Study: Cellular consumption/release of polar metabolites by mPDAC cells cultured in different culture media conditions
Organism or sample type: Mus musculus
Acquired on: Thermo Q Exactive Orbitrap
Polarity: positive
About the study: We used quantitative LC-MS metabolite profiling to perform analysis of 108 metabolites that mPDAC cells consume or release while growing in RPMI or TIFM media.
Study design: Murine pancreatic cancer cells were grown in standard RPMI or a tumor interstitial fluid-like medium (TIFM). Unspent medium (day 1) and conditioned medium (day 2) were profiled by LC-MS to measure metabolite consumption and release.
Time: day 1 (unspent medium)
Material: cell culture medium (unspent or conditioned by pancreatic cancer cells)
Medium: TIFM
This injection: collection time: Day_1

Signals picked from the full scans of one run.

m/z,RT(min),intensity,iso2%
142.948,13.21,1.5e5,-
212.105,13.21,9.1e4,-
74.060,13.21,5.7e4,-
156.102,13.21,4.2e4,-
668.285,13.21,4.1e4,-
460.132,13.23,5.2e4,-
144.604,13.23,4.0e4,-
753.792,13.25,4.8e4,-
216.124,13.25,4.8e4,-
188.958,13.25,4.6e4,-
149.060,13.25,4.3e4,-
144.102,13.27,3.3e5,-
482.167,13.27,4.4e4,-
183.975,13.29,5.1e4,-
246.207,13.29,5.0e4,-
229.131,13.31,5.1e4,-
119.082,13.31,4.1e4,-
196.159,13.33,2.3e5,-
164.930,13.33,1.1e5,-
164.113,13.33,5.8e4,-
153.108,13.35,8.6e4,-
159.077,13.35,4.4e4,-
422.870,13.35,3.9e4,-
163.076,13.35,3.9e4,-
168.152,13.37,1.4e5,-
157.081,13.39,1.5e5,-
159.500,13.39,6.8e4,-
638.012,13.39,4.5e4,-
105.043,13.41,9.0e5,-
137.984,13.43,4.1e4,-
242.908,13.43,3.7e4,-
161.129,13.47,5.8e4,-
424.031,13.47,4.2e4,-
360.324,13.49,5.3e4,-
137.111,13.51,9.5e4,-
320.214,13.53,1.7e5,-
405.201,13.53,5.2e4,-
424.006,13.61,4.6e4,-
104.075,13.63,5.6e4,-
239.150,13.63,4.4e4,-
